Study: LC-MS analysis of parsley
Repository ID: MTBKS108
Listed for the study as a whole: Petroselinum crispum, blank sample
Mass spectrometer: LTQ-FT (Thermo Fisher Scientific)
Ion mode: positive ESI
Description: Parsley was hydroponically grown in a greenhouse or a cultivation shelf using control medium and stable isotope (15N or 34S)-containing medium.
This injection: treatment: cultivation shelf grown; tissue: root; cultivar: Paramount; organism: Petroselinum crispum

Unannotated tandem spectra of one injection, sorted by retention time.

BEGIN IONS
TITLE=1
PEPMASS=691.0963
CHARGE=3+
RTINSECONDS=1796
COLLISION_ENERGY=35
220.2201 284
231.8095 191
240.1191 245
258.1518 761
323.2460 204
335.2361 169
358.2097 217
383.4952 316
396.1057 178
396.7110 171
422.3487 205
445.1744 297
487.2907 366
492.3505 198
514.2590 999
515.4157 499
525.1474 206
528.1161 393
540.3434 216
542.2052 184
552.2989 209
557.9223 839
560.2783 605
561.2541 225
575.1818 184
576.2226 423
581.6625 217
601.0237 241
604.8770 440
642.3259 543
643.3006 879
655.4615 454
672.2101 829
673.5208 664
832.8018 896
1339.9796 204
END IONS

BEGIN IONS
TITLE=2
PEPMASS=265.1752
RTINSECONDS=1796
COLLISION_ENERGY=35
98.0989 38
122.0910 105
130.0277 27
130.8553 27
133.0903 64
134.0221 43
141.0934 27
146.8357 114
149.0253 182
157.1127 32
161.1015 28
162.0287 28
163.2066 48
173.0842 98
184.1743 34
187.0171 33
190.0167 47
191.0752 148
192.8686 33
194.1282 40
195.1195 76
207.0554 42
209.1382 116
219.1612 345
220.0548 915
222.2200 105
223.9178 346
228.9437 371
230.1752 28
233.1508 108
236.0770 31
236.9521 160
242.0416 133
247.1584 999
248.2150 424
250.0251 71
END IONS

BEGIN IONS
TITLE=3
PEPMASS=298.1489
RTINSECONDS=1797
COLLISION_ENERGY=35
119.0582 36
136.1178 29
162.9250 84
256.9326 24
279.2705 41
280.3037 218
280.9958 999
END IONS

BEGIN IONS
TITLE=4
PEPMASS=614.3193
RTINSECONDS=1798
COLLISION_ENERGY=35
242.0574 139
286.1027 124
303.1768 177
307.2111 204
316.3572 114
330.2387 125
351.1397 115
355.9684 163
369.3481 265
378.8607 104
388.4030 172
395.2202 662
406.2344 181
430.2886 241
438.5155 109
450.3776 109
451.2196 227
467.4036 451
468.4491 114
475.4052 146
479.4168 644
494.3982 322
495.6979 153
506.5728 189
513.4091 136
516.2942 373
542.2076 225
548.4474 401
552.3856 167
567.9785 214
570.3048 424
571.0408 518
589.9361 202
595.8931 999
596.8510 285
602.5212 479
END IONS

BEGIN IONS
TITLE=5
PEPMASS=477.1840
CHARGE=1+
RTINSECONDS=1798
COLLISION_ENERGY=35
227.0806 24
251.0803 22
258.0737 516
280.0354 40
301.3500 44
308.2112 152
309.1936 46
315.2208 221
328.2979 62
329.0951 77
335.3553 31
338.8953 30
343.2463 43
345.2191 24
347.1814 328
348.4203 32
359.0838 23
361.4032 48
375.1495 40
379.3910 45
380.4563 40
385.2852 30
388.0611 103
397.3444 72
411.0742 36
412.7161 57
415.3356 158
417.4174 23
429.3754 37
431.4249 31
441.2986 152
449.2741 32
459.1960 999
460.3818 51
462.9585 33
468.1927 62
END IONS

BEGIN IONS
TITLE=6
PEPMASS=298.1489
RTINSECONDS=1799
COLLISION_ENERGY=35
118.9572 60
162.9293 47
279.1886 23
280.7565 999
END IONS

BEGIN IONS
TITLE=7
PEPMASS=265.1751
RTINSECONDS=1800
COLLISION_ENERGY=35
97.1152 42
109.9395 26
114.1287 27
123.0039 62
127.0862 36
131.1109 103
134.8504 26
138.8459 31
149.1459 178
154.0828 38
165.0639 47
169.0583 64
181.0552 67
187.0997 32
188.0463 21
188.8974 44
194.0508 36
198.0536 21
206.1372 75
209.1810 23
217.1126 103
219.1335 128
220.1427 810
221.2393 129
222.1399 48
223.0131 120
223.9382 190
229.1010 161
231.0213 31
233.1292 32
236.9742 60
247.2060 999
248.1705 300
249.1349 104
249.9857 58
END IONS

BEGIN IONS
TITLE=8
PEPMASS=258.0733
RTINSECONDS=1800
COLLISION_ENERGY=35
106.0119 20
116.0649 31
127.8868 373
157.9744 49
169.0722 77
184.1281 66
185.1430 32
187.0130 28
187.9775 21
194.0264 32
197.1498 30
197.8535 26
199.9419 396
201.0457 44
203.2157 25
210.1581 38
211.0698 103
212.0602 83
213.1441 78
213.8314 76
217.0541 284
221.2824 98
222.2082 47
225.9041 65
230.0883 57
234.2107 29
237.2817 73
239.1734 492
240.1580 999
241.1724 77
242.0732 20
248.7367 28
END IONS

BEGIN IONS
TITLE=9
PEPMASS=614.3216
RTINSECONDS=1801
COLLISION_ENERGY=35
197.1363 131
236.1379 145
247.0958 125
264.1280 270
268.9569 178
306.0887 99
334.1998 78
337.9836 80
339.3107 143
340.1107 161
379.0652 93
394.4443 81
398.0433 203
398.7285 117
402.2972 174
405.7318 204
406.7794 67
424.2778 179
436.1763 232
438.2610 260
441.4437 84
450.5058 148
452.5065 648
480.4440 67
481.4282 231
482.2892 221
484.2491 237
516.0545 188
532.7786 138
556.2609 198
570.3024 434
577.9542 494
592.2486 184
595.2255 110
596.4116 999
597.0349 68
END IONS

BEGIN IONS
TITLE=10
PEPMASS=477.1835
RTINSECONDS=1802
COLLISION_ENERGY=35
200.0413 26
229.1599 28
253.0493 23
258.1213 625
276.0487 39
280.1971 30
296.1057 25
297.0861 35
299.2407 40
308.1586 171
313.9642 49
315.0831 140
321.0978 31
328.1042 43
329.1317 62
330.2930 35
335.4094 28
344.1193 41
345.1634 32
347.2054 358
348.1700 30
358.0349 44
359.2807 24
372.4577 26
375.0706 37
388.1425 218
397.0920 57
411.2516 49
415.2365 54
429.5066 37
431.1249 25
432.1514 40
440.4127 55
441.3232 46
459.1337 999
460.1613 51
END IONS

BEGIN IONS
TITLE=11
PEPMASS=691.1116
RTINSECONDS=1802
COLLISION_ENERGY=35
258.1902 712
317.7292 100
335.1150 147
391.3545 170
395.2665 110
398.3191 105
416.2725 161
422.2881 97
465.0657 231
471.3822 94
487.5598 125
490.2961 347
500.1547 176
504.4161 143
514.4078 394
515.4297 99
527.7885 277
528.3946 317
534.9495 230
544.3856 229
552.3878 261
553.3089 93
557.7053 289
560.1792 550
562.4802 114
570.2512 449
581.4494 90
598.7220 128
626.2744 121
642.4370 295
643.3203 249
646.6910 288
654.8216 252
659.1329 102
672.2629 999
673.2723 451
END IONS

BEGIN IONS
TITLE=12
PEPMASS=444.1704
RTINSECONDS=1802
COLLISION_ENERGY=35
165.9400 46
196.9194 111
231.1257 37
233.1705 77
246.8110 39
248.7683 33
254.1523 31
264.2496 39
276.9857 574
282.2729 133
289.2088 35
305.2165 32
307.8828 47
312.2010 44
314.2238 33
317.3449 48
319.2846 32
324.3359 36
325.3244 32
326.7738 74
328.0329 84
344.2032 94
345.2734 246
350.3060 50
362.9839 501
381.1407 999
391.2840 30
394.0631 33
399.2857 47
408.7645 333
412.9524 95
425.2448 58
426.4918 518
427.4265 137
434.8359 230
437.9019 48
END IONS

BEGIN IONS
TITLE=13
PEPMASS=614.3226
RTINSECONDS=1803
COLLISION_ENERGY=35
204.1284 222
276.3164 274
310.8052 298
322.2817 262
324.1516 299
355.1803 500
360.2624 224
386.4545 312
398.2423 277
406.9645 243
438.3510 539
443.2068 223
451.2971 964
467.2452 224
482.4144 999
485.4937 716
487.1696 243
493.0475 284
494.4203 255
517.2857 242
520.3051 533
522.0748 227
529.0872 680
532.6982 906
533.7829 320
539.5942 336
543.8625 380
555.0015 499
566.5701 166
570.3708 691
571.7811 620
577.3152 716
579.5052 475
592.1492 352
592.8361 178
596.4230 430
END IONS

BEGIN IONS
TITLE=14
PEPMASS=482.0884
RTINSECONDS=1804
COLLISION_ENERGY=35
221.7586 24
299.3620 20
302.8853 48
319.1945 30
320.0245 76
333.0477 29
333.9268 90
335.0634 46
352.0834 999
353.2476 171
361.1464 36
416.9363 36
428.1286 31
435.1951 50
436.2641 47
463.3585 135
464.2107 546
464.9984 30
472.7281 50
END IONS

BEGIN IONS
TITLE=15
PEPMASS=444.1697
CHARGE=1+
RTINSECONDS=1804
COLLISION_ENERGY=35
196.9161 56
211.1221 26
212.2088 32
215.1851 49
225.2015 31
231.2518 38
249.1931 78
264.0111 33
268.0512 27
277.0131 450
282.1038 125
296.2246 79
297.1805 66
312.1055 67
329.2864 74
341.0204 33
344.1274 46
345.0228 239
355.7339 30
363.0245 397
364.9835 51
367.2491 31
379.2631 59
380.9042 999
381.9078 37
393.2512 69
398.0604 28
399.9346 35
403.0119 36
407.9344 65
408.9224 244
417.7013 68
421.8891 90
425.3569 149
426.3163 463
435.4810 127
END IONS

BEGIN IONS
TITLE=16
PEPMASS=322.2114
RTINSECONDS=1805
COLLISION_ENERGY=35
146.0928 56
155.0557 70
177.0871 102
234.1900 451
248.2004 290
251.2007 179
265.1721 50
304.1880 131
305.2186 999
END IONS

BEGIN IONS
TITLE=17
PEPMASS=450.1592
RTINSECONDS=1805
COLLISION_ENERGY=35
150.0532 313
163.0096 123
174.0785 94
194.2051 138
200.2356 119
258.1178 174
258.9034 392
261.1533 112
271.1646 165
288.2865 103
295.0940 428
300.8631 907
303.1696 121
305.3578 256
306.2686 84
312.1620 407
317.1408 555
318.1152 384
319.2322 75
320.2974 237
321.1021 615
329.1990 96
339.0328 451
355.1992 96
356.3025 109
364.4382 80
375.1935 101
402.3454 83
404.3839 250
405.2737 999
406.3027 184
412.2577 88
414.6890 200
431.2975 564
432.2473 840
438.2418 129
END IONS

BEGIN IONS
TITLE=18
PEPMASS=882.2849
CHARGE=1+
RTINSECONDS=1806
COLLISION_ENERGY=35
251.9679 341
449.3121 792
568.4470 263
632.6697 251
639.3559 833
650.5294 707
654.1679 556
676.3130 660
678.4949 185
691.7063 137
699.5189 249
720.3681 326
730.6636 282
735.0381 186
750.5845 426
805.7571 999
836.6126 630
863.6424 521
864.7766 375
END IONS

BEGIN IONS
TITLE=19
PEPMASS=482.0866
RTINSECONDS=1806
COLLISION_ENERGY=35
301.8727 23
303.2410 28
320.0760 34
332.8938 26
342.1777 25
351.1644 26
352.1121 999
353.1735 105
360.0333 20
360.9833 36
375.4220 31
393.1842 22
399.9736 31
417.3329 67
435.0055 25
463.4438 149
464.2007 450
END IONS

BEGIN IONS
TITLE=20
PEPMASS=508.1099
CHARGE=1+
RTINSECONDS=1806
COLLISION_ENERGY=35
143.0876 25
171.0254 705
259.9903 999
302.1005 66
331.3188 21
350.1640 41
379.3137 29
418.9972 22
421.9273 33
454.2104 67
472.2534 287
490.2669 457
END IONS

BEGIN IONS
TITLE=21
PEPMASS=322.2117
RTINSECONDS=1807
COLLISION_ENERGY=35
146.1249 34
155.1452 76
177.0940 126
234.0897 381
248.1365 244
251.2001 171
265.1849 75
304.2533 105
305.2320 999
END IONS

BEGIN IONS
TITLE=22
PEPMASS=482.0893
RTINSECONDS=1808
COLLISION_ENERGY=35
168.9909 25
187.2122 31
198.9039 21
281.0436 20
303.0638 37
319.0943 41
320.3123 44
332.9417 58
335.1680 47
352.0772 999
353.0741 138
359.2993 22
360.3303 26
361.2412 49
392.1885 25
395.3515 35
406.2545 21
415.2121 20
416.9692 95
417.8469 30
435.0960 25
446.1223 27
450.3774 29
463.4708 163
464.2746 532
465.3982 51
470.0091 29
END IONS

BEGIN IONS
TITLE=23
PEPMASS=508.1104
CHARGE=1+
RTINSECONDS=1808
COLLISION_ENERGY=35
170.9292 754
260.0514 999
302.0617 53
331.1885 23
350.2509 61
361.1716 22
379.2062 33
421.9685 38
454.1314 51
472.1868 225
489.4821 65
490.2314 451
END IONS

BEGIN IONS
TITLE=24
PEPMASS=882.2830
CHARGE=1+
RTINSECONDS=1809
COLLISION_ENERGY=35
308.9557 136
390.2406 121
449.1305 243
455.1324 319
529.2482 243
538.0641 65
542.0548 120
573.1960 116
578.4715 235
590.4405 90
700.5967 292
719.3139 427
771.1711 399
803.0034 50
820.5371 125
838.3726 105
864.1835 999
END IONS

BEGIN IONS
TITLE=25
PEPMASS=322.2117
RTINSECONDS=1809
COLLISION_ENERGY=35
155.1181 89
177.0501 117
234.1289 381
248.1280 292
251.1058 138
265.2010 53
304.1797 110
305.2874 999
END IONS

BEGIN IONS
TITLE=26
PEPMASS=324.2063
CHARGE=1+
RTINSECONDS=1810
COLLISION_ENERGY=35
212.0551 35
268.1619 999
END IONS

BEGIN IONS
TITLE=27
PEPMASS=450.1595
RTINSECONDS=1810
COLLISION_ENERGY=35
139.0231 28
145.0455 118
148.1008 23
150.1391 98
162.8703 185
202.9664 31
234.0302 31
244.0242 23
266.8635 25
271.1205 44
284.9495 30
287.1786 42
288.2097 183
294.7563 119
301.0159 155
303.2170 64
305.3448 92
312.1705 89
318.1944 72
320.2959 336
321.0180 999
337.9961 65
338.8634 393
354.7540 29
356.1789 399
359.3581 23
360.8015 33
369.2904 30
396.2691 32
404.1286 27
405.2948 270
406.3628 95
431.4867 161
432.2432 385
433.0989 87
437.7831 63
END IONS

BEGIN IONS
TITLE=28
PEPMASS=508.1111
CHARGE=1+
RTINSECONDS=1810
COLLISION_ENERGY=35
171.0270 676
256.2001 21
260.0174 999
302.0736 63
332.3137 22
350.2040 33
361.2374 23
378.0108 32
379.1166 72
422.2386 29
454.2662 114
471.5097 26
472.2146 203
490.1574 421
END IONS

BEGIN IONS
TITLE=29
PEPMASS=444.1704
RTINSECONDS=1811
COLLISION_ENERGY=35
193.0288 21
212.1682 62
215.1816 29
229.1395 30
248.7801 24
264.0667 20
276.8817 535
282.2541 98
294.0881 26
297.1291 117
312.2129 25
315.3085 56
317.1339 95
325.2363 26
328.2521 38
329.2092 29
344.9716 252
351.9360 70
354.9348 36
362.9610 349
363.7514 25
370.7096 22
376.6614 25
381.0337 999
398.4310 49
400.0900 63
408.3757 66
409.1203 204
417.3805 109
419.2795 61
420.3673 25
424.2615 23
425.9865 349
426.7666 255
434.1974 30
435.1769 24
END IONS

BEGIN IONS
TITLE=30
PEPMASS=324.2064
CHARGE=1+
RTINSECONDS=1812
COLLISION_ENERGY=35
212.1466 33
268.1895 999
END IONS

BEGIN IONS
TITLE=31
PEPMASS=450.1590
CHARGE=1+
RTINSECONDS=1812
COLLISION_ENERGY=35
144.9921 71
159.0033 34
161.1727 31
163.0014 161
176.7962 34
199.1089 27
257.1540 25
258.8631 39
270.7306 68
272.1445 30
274.0973 36
279.0841 51
288.0624 64
300.3438 24
301.1099 38
302.2000 40
303.0847 75
305.3141 83
311.9601 40
317.2263 50
318.1999 57
319.0845 72
320.2844 249
321.0122 999
329.2008 41
337.8788 65
338.9274 561
356.2753 492
385.3342 30
405.1298 130
406.3163 55
414.2611 51
419.7141 30
431.1315 85
432.2420 139
433.2257 60
END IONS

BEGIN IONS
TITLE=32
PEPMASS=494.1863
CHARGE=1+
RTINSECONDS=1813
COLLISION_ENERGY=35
145.0618 87
159.0121 57
162.9071 254
177.0825 84
179.1036 28
185.0612 26
187.0197 78
205.1302 136
229.0792 78
242.9108 22
247.0077 134
261.0262 62
265.1727 135
279.0570 110
284.8589 36
288.2401 32
297.1021 21
300.9651 273
302.9211 62
306.0666 175
314.1187 126
317.8514 62
320.7903 999
332.2260 53
338.2166 50
339.0018 527
347.2565 29
356.2888 54
363.2141 75
364.2161 49
365.2325 63
458.2582 209
475.2173 38
476.2112 233
476.9732 41
482.2980 27
END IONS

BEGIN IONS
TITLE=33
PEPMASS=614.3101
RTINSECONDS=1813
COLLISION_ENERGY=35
195.1727 111
213.0228 153
226.1151 128
258.2792 52
269.8997 75
284.2813 78
326.2463 91
329.3282 192
334.2133 156
354.2607 116
373.1590 134
377.8311 213
378.9901 49
395.1612 237
398.3438 67
431.2999 96
434.0226 52
438.1770 93
443.1895 62
451.3595 221
452.1663 312
460.5435 96
468.2536 144
479.0639 161
481.0592 106
485.0531 269
490.0543 67
498.4454 72
518.5026 83
523.5075 142
537.7009 54
548.6458 127
578.4711 86
579.1677 101
591.0029 142
596.1360 999
END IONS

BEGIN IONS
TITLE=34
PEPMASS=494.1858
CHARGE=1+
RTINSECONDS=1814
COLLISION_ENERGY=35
144.9905 90
159.0952 65
162.8936 216
176.9047 64
186.9930 140
195.1155 25
205.0013 164
229.0920 98
235.0782 30
243.0171 21
247.1269 131
265.0453 228
278.9991 100
285.1116 33
288.1198 49
297.2367 24
300.9222 257
302.9742 98
306.1503 145
314.0595 115
318.0661 46
319.0529 28
320.1571 89
321.0042 999
332.1349 55
338.8176 709
356.1268 40
363.1335 32
364.1807 54
365.2385 76
412.6953 33
418.3562 20
458.3213 156
475.2005 42
476.2172 202
477.0643 44
END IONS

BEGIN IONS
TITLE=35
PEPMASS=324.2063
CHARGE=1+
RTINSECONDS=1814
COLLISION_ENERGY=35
212.1097 30
268.1504 999
END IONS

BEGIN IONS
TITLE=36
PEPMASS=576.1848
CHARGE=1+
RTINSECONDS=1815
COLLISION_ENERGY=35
175.0975 65
178.9889 91
182.0159 22
193.0625 240
215.1109 31
233.1617 31
239.0609 189
269.1390 999
280.9580 82
290.0555 25
308.1248 918
331.8145 39
344.0067 29
359.2237 20
395.8987 30
407.3719 49
425.0168 21
442.1577 40
443.0141 20
447.1734 541
457.1467 24
458.1766 28
478.3171 25
501.2496 64
529.5539 21
542.7673 37
557.1977 38
558.2877 128
559.2341 42
END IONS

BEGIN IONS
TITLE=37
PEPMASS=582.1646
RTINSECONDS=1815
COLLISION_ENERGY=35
165.1164 102
175.0128 62
189.0931 371
206.9830 395
212.8892 142
231.0368 460
248.9688 920
261.0004 76
266.9613 91
272.8196 52
285.0589 54
292.8668 91
316.8318 84
323.1904 96
334.8807 73
341.0909 68
353.0391 999
371.0558 182
388.9944 600
401.1317 61
405.4106 66
406.2753 187
407.1703 309
419.1672 86
424.8699 125
430.9490 57
435.0744 58
442.1070 124
449.5364 90
450.2284 140
453.0268 57
523.8954 122
528.8903 70
549.3068 60
564.2887 189
574.0248 73
END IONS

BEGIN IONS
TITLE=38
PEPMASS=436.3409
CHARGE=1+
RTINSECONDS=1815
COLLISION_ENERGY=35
149.0378 32
187.9577 33
204.1478 26
233.1001 20
245.1932 29
256.1317 22
274.0620 73
289.1843 56
307.1053 50
322.1084 21
361.3342 27
382.1476 28
391.0133 999
392.1464 40
400.3191 76
418.3413 215
419.4772 26
427.2442 42
END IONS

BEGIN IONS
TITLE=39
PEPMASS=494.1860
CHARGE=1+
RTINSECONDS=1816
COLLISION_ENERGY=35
144.9898 81
158.9943 44
162.9619 195
177.1934 37
187.0767 93
201.1193 26
205.1371 136
229.0529 92
235.1334 30
242.9892 27
246.9680 113
261.1075 32
265.0753 153
279.1264 93
284.9392 40
296.7010 35
300.8607 261
303.0519 72
306.0767 81
314.2414 60
318.2044 38
319.6605 49
320.8945 999
332.2023 23
338.2461 95
339.0188 706
356.1344 77
363.2513 33
364.2810 24
365.3549 40
458.1402 83
476.3625 178
477.0530 54
END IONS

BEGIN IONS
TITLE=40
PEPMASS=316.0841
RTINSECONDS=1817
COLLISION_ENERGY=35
122.0025 999
195.0872 352
273.0395 29
298.1994 102
299.2238 20
306.7669 24
END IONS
